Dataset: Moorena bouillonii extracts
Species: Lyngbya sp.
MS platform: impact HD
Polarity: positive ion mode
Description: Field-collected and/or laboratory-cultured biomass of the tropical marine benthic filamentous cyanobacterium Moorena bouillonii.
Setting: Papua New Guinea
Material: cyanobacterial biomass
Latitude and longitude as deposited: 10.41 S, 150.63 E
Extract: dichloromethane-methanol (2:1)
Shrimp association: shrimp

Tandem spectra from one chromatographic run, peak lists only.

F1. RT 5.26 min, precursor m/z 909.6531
909.654/999

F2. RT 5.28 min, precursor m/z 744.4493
148.051/53
188.086/55
191.089/38
202.102/538
203.104/95
216.904/37
244.121/45
245.125/31
251.185/116
258.134/47
266.070/56
269.139/71
272.113/57
283.155/183
287.150/206
301.167/951
302.168/113
304.229/51
316.177/43
325.229/133
326.231/49
398.229/43
399.232/59
400.243/190
401.243/70
432.182/52
446.192/326
447.196/53
448.205/33
464.204/999
465.206/299
466.212/65
565.445/95
566.448/38
741.508/87
744.450/797

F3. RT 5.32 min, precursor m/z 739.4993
109.075/19
202.100/31
217.112/18
285.233/19
299.056/19
301.168/58
309.230/24
325.233/32
446.196/25
464.204/71
469.273/52
470.283/19
511.286/188
512.290/37
559.446/23
737.491/34
739.499/999

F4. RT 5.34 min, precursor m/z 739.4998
251.187/55
293.198/22
309.235/55
325.227/22
469.277/131
511.286/106
512.282/66
559.441/37
560.442/21
737.446/33
737.697/22
739.499/999

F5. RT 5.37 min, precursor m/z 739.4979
109.074/26
309.234/48
469.277/82
470.277/37
511.282/119
737.494/98
739.497/999

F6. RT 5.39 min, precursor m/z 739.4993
147.094/28
211.186/31
251.107/25
291.183/37
309.234/66
325.232/39
469.279/127
470.277/45
509.278/51
511.287/177
512.289/45
737.482/367
739.499/999

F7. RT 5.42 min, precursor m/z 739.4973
203.046/28
291.179/43
469.276/100
470.274/37
509.265/112
511.290/37
579.238/27
737.190/34
737.401/30
737.483/999
739.500/532

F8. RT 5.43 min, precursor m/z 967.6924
523.319/25
737.468/37
965.699/25
967.693/999

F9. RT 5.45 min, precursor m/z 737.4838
121.075/11
309.236/17
469.273/69
470.284/16
473.384/11
509.271/106
510.277/18
735.489/12
737.484/999

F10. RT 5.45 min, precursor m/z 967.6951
967.696/999

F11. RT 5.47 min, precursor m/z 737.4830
145.028/10
243.067/10
251.184/20
285.234/14
291.181/42
292.185/11
325.225/9
469.277/88
470.272/33
482.321/9
497.303/19
509.271/127
510.277/39
511.284/13
734.547/11
737.483/999

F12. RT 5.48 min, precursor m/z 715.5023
81.037/42
97.036/56
109.072/56
121.074/68
123.091/117
135.095/33
137.073/37
145.078/31
149.075/51
149.109/33
163.128/31
167.118/38
174.118/39
181.101/53
211.186/53
215.164/58
223.191/107
233.171/38
251.186/667
252.190/119
269.198/45
285.231/832
286.230/115
325.229/629
326.230/124
341.148/31
535.434/999
536.440/282
537.437/102
597.638/34
712.442/35
712.703/40
712.770/48

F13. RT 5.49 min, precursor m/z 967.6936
737.477/30
967.695/999

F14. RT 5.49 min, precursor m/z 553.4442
80.915/59
91.027/65
97.037/57
109.072/57
167.035/70
167.124/55
181.064/63
207.013/182
223.047/625
224.049/107
225.027/554
226.030/78
227.025/67
251.189/116
266.989/278
268.964/76
281.038/246
284.997/419
285.229/273
285.995/83
286.232/73
297.074/74
299.051/539
300.049/150
301.045/88
325.231/61
341.009/65
355.061/999
356.061/371
357.055/103
359.017/116
371.103/129
372.093/61
535.432/62
550.632/347
551.632/211

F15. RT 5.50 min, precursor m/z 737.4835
243.072/11
251.187/16
257.101/19
291.179/31
329.143/10
469.273/51
470.276/25
497.307/14
509.269/120
510.272/40
575.426/14
734.495/16
737.482/999

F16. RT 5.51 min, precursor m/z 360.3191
85.069/26
95.056/34
103.026/26
105.042/999
106.046/49
122.070/181
123.077/37
256.247/64
283.272/25
360.318/305

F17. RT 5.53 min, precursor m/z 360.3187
79.022/21
85.070/15
95.056/45
103.026/43
105.042/999
106.045/46
122.071/148
149.000/17
256.250/69
360.317/226

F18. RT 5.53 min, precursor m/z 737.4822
195.158/13
251.195/15
292.184/14
309.156/13
321.225/13
326.229/19
469.275/68
470.277/26
497.310/36
509.272/108
510.279/20
737.484/999

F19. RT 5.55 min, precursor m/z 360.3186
71.053/11
79.023/25
95.056/22
103.026/27
105.042/999
106.045/64
109.073/14
122.071/174
123.077/14
256.250/66
360.318/233

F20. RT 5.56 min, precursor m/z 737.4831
105.044/39
263.149/29
291.182/70
469.272/67
470.283/28
509.264/97
510.269/45
737.483/999

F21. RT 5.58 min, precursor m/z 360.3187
85.069/15
95.056/17
103.025/22
105.042/999
106.046/83
109.073/21
120.056/15
122.071/228
256.248/49
360.318/299

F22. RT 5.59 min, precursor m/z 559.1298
164.060/40
223.044/90
225.041/40
227.027/50
285.000/41
287.000/58
299.053/80
301.050/40
302.050/43
355.060/44
357.062/150
559.130/999

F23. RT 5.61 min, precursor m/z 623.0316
125.967/35
269.924/36
289.932/72
290.917/43
291.928/39
329.949/42
331.945/117
351.952/79
353.948/42
393.964/220
395.961/39
413.971/134
415.967/132
455.983/161
457.979/51
475.991/188
477.985/331
478.982/39
540.004/913
541.008/101
558.016/314
623.032/999

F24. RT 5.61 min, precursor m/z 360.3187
85.072/13
95.057/17
103.026/47
105.042/999
106.046/78
122.070/200
123.076/23
256.251/49
282.269/21
360.317/236

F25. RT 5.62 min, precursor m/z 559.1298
111.088/43
223.047/90
225.043/71
227.025/46
281.037/35
282.041/41
299.053/59
301.051/109
356.064/43
357.059/62
557.432/50
559.130/999

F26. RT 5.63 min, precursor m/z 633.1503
73.014/18
149.023/7
151.020/8
223.047/76
224.049/32
225.035/22
226.030/15
227.022/10
266.990/7
268.983/10
281.037/8
283.038/11
284.999/51
285.997/22
286.994/29
299.053/60
300.052/30
301.050/64
302.048/13
305.006/11
342.012/11
343.003/8
355.062/65
356.061/66
357.059/132
358.059/33
359.022/19
359.062/17
361.021/36
371.093/12
372.096/14
373.092/31
374.093/11
376.067/8
431.081/13
633.150/999

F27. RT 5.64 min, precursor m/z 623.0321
269.924/42
289.933/65
290.916/37
291.927/38
329.949/41
331.945/133
333.941/37
351.952/90
353.948/45
355.061/43
393.965/196
395.963/36
413.971/135
415.966/127
455.983/188
457.980/64
475.991/208
477.986/355
478.982/36
540.004/926
541.007/106
558.016/311
559.020/42
623.032/999

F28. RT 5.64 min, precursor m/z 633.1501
73.013/16
149.022/14
207.015/8
223.048/63
224.050/40
225.043/64
226.029/18
227.027/30
266.984/18
268.985/12
281.039/15
283.038/13
284.997/43
285.999/27
286.996/44
287.997/10
299.052/46
300.053/33
301.048/65
302.056/10
343.007/11
355.062/108
356.062/73
357.059/169
358.062/49
359.025/23
359.059/17
360.023/25
361.018/25
362.020/14
371.096/10
372.095/9
373.091/40
374.085/11
431.080/14
633.150/999

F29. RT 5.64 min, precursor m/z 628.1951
73.014/61
149.022/55
167.035/50
207.016/44
223.048/478
224.048/93
225.028/232
226.028/37
227.023/25
266.987/87
267.986/29
281.039/104
282.041/39
284.999/366
285.998/101
286.997/68
297.071/60
299.051/442
300.051/136
301.050/55
303.010/49
341.010/56
355.062/999
356.062/344
357.059/184
358.060/33
359.020/250
360.021/64
361.020/41
371.093/205
372.095/69
373.086/46
429.084/85
430.085/27
445.117/30
625.038/26

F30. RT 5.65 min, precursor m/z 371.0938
73.014/214
74.014/33
91.028/74
98.031/40
132.988/37
149.021/115
151.004/33
167.037/40
225.028/58
250.950/33
265.007/85
266.986/516
267.985/71
268.964/424
269.965/80
270.959/99
281.039/109
283.019/102
284.022/66
284.998/999
285.997/280
286.997/89
299.051/479
300.050/119
301.045/47
303.010/161
304.009/41
355.064/91
356.067/35
357.058/48
368.411/52

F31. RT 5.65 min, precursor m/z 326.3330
83.055/20
95.055/15
102.064/40
121.076/10
130.099/12
144.114/31
158.135/27
172.149/21
256.250/418
257.253/83
282.300/10
284.281/11
326.332/999

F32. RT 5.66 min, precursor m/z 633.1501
73.014/22
149.022/14
167.034/11
223.048/74
224.048/34
225.042/46
226.029/20
227.026/20
266.986/14
268.983/18
281.040/18
283.036/17
284.999/51
285.999/33
286.997/55
287.996/14
299.052/46
300.052/35
301.050/55
302.051/13
343.009/12
355.061/81
356.063/91
357.060/174
358.062/49
359.021/20
359.056/18
360.022/18
361.020/39
362.017/11
371.094/21
372.093/17
373.091/39
374.090/11
431.084/18
633.150/999

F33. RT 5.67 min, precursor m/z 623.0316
289.933/47
299.052/46
331.945/88
351.952/66
353.947/37
355.062/73
393.964/158
413.971/114
415.967/119
455.984/129
457.979/47
475.991/160
477.986/295
540.004/787
541.007/93
558.015/246
623.032/999

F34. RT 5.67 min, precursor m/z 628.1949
73.014/70
91.027/27
149.023/61
167.035/75
207.016/47
223.048/465
224.048/105
225.028/227
226.028/51
266.986/106
268.966/31
281.039/123
282.038/32
284.998/382
285.998/90
286.996/57
297.071/72
298.073/29
299.051/451
300.052/122
301.049/69
303.010/43
341.008/68
342.009/31
355.062/999
356.063/361
357.060/205
358.060/26
359.021/253
360.021/78
361.018/47
371.093/209
372.094/76
373.083/55
429.083/90
430.084/43

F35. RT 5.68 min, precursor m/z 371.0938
73.014/252
91.028/86
147.044/28
149.024/85
151.000/33
167.034/128
169.013/26
169.040/17
225.027/57
250.955/51
251.958/22
265.006/70
266.986/472
267.987/76
268.965/315
269.963/55
278.963/18
281.041/142
282.041/21
283.019/100
284.022/60
284.997/999
285.997/204
286.997/156
299.050/411
300.050/94
301.057/38
303.009/161
304.007/30
305.009/27
355.062/74
356.067/20
368.418/28

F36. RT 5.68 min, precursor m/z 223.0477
73.014/61
91.029/17
107.058/18
136.983/19
149.021/20
151.002/35
155.950/18
162.949/30
163.041/18
169.015/62
170.993/19
178.943/40
180.962/19
189.008/19
190.982/621
191.986/102
192.979/36
194.978/28
196.956/40
207.016/781
208.015/126
208.995/999
209.994/166
210.994/52

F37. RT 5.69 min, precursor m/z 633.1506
73.014/18
149.022/14
167.034/12
207.015/9
223.048/69
224.049/32
225.043/42
226.031/14
227.024/19
266.987/14
268.985/17
281.040/16
282.040/10
283.037/19
284.998/44
285.999/28
286.996/43
299.052/53
300.051/30
301.048/55
302.049/14
355.063/75
356.063/67
357.060/135
358.060/41
359.021/22
359.057/11
360.022/14
361.018/30
362.021/10
371.094/11
372.096/10
373.092/26
374.087/9
431.082/19
633.150/999

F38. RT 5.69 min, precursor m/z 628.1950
73.014/74
91.027/23
149.022/62
167.034/59
207.015/37
223.048/490
224.048/103
225.028/233
226.028/43
227.022/23
266.986/118
267.987/31
268.969/27
281.039/130
282.041/37
284.998/363
285.998/97
286.996/50
297.071/69
299.051/440
300.052/124
301.048/69
303.010/45
341.008/72
355.062/999
356.063/326
357.060/186
358.059/37
359.021/240
360.021/81
361.018/42
371.093/217
372.095/64
373.081/62
429.083/85
430.084/34

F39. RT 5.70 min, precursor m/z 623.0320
223.048/74
225.027/46
284.998/74
289.931/58
299.050/90
331.944/93
351.952/74
353.946/41
355.062/176
359.021/48
393.964/176
413.971/112
415.967/108
455.983/158
457.979/50
475.990/179
477.985/301
540.004/817
541.007/93
558.015/290
623.031/999

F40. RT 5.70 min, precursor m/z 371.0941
73.014/183
91.027/85
95.056/12
147.042/22
149.021/130
150.021/17
167.035/87
169.016/30
225.029/46
250.953/29
251.950/16
252.952/14
265.008/38
266.008/15
266.986/444
267.986/105
268.967/286
269.966/95
270.964/31
278.962/16
281.040/137
282.041/39
283.019/134
284.019/42
284.998/999
285.999/197
286.995/145
299.051/437
300.051/100
301.050/60
303.009/105
304.009/37
355.060/87
356.066/20
357.052/19
368.417/18
